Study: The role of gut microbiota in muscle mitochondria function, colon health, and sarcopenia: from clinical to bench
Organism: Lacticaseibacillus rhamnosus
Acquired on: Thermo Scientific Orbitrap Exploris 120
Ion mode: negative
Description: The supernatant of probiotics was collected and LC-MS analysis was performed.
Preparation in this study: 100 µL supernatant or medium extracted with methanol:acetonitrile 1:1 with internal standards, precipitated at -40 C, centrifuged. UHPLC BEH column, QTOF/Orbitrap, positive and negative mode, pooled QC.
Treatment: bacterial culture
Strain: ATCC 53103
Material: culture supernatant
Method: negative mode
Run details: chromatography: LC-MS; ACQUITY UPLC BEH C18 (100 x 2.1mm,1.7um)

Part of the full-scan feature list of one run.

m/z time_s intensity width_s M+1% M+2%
765.4 202 2.1e6 3 - -
278.1 202 1.7e6 5 13 -
165.0 202 4.3e6 3 - -
145.1 203 4.9e6 3 6 4
179.1 204 8.7e7 3 6 -
409.2 204 3.5e6 3 - -
99.0 204 2.4e6 2 - -
841.4 204 1.8e6 4 - -
819.4 204 1.6e6 3 48 -
261.1 204 1.2e7 3 9 -
124.0 204 4.6e6 7 - -
343.1 204 3.8e6 3 - -
290.1 204 3.4e6 6 - -
425.1 204 2.6e6 3 - -
507.1 204 1.7e6 3 - -
170.0 205 6.1e7 3 6 -
88.0 205 4.1e7 3 - -
416.1 205 3.7e7 4 13 -
334.0 205 3.2e7 3 8 -
498.1 205 2.9e7 4 13 -
580.1 205 2.1e7 4 16 -
199.1 205 1.2e7 3 - -
252.0 205 1.1e7 3 8 -
445.1 205 9.3e6 3 - -
527.1 205 8.6e6 3 - -
609.1 205 7.1e6 3 - -
363.1 205 6.5e6 3 - -
691.1 205 5.8e6 2 - -
773.1 205 4.5e6 2 - -
99.0 205 2.7e6 9 - -
281.1 205 2.5e6 3 - -
686.0 205 2.3e6 4 - -
720.1 205 2.1e6 3 - -
604.0 205 1.7e6 3 - -
855.1 205 1.7e6 2 - -
141.0 206 3.1e8 7 5 1
387.0 206 1.3e8 4 13 3
305.0 206 1.3e8 5 9 2
469.0 206 9.7e7 3 12 3
223.0 206 4.4e7 5 6 -
662.1 206 1.4e7 4 23 -
744.1 206 9.3e6 4 21 -
879.0 206 4.3e6 3 28 7
427.0 206 3.7e6 4 - -
826.1 206 3.5e6 3 33 -
345.0 206 3.4e6 5 - -
493.0 206 3.2e6 5 - -
985.0 206 3.1e6 3 20 -
768.0 206 2.6e6 4 - -
908.1 206 2.2e6 3 - -
850.0 206 2.1e6 3 21 -
932.0 206 2.0e6 3 - -
411.0 206 1.9e6 4 - -
591.0 206 1.6e6 3 - -
551.0 207 6.4e7 3 16 4
633.0 207 4.0e7 3 19 5
715.0 207 2.3e7 3 19 5
657.0 207 7.0e6 3 - -
797.0 207 6.7e6 3 30 -
739.0 207 6.6e6 3 22 -
575.0 207 5.1e6 3 - -
821.0 207 5.0e6 3 24 -
509.0 207 4.2e6 3 - -
903.0 207 3.9e6 3 27 -
961.1 207 2.4e6 3 40 -
229.1 207 2.1e6 3 - -
692.1 207 2.0e6 5 - -
1067.0 207 1.9e6 3 37 -
70.3 207 1.8e6 3 - -
446.1 208 5.7e6 5 12 -
364.1 208 4.7e6 4 11 -
528.1 208 4.5e6 5 - -
610.1 208 3.2e6 5 - -
200.1 208 2.7e7 4 8 -
282.1 208 3.9e6 4 - -
181.0 208 1.9e6 9 - -
259.1 209 7.0e6 3 8 -
552.3 210 2.2e6 3 31 -
165.0 210 5.5e7 4 6 -
118.1 210 2.2e7 5 5 -
305.1 210 2.2e6 2 - -
298.1 210 1.7e6 3 - -
258.2 212 4.2e6 5 - -
225.1 212 1.9e6 3 - -
259.1 214 3.1e6 3 - -
525.2 214 2.3e6 3 22 5
290.1 214 6.2e7 5 13 2
74.0 214 1.5e7 3 - -
179.1 214 1.2e7 3 - -
190.1 214 3.7e6 7 - -
216.1 214 1.8e6 6 - -
156.0 214 1.7e6 3 - -
131.0 215 3.4e6 3 7 -
370.2 215 3.2e6 3 16 -
251.1 215 2.2e6 3 - -
317.1 215 1.7e6 3 11 -
172.1 215 1.6e6 3 - -
164.0 216 3.0e7 3 - -
202.0 216 3.3e6 5 - -
542.3 216 2.3e6 3 26 -
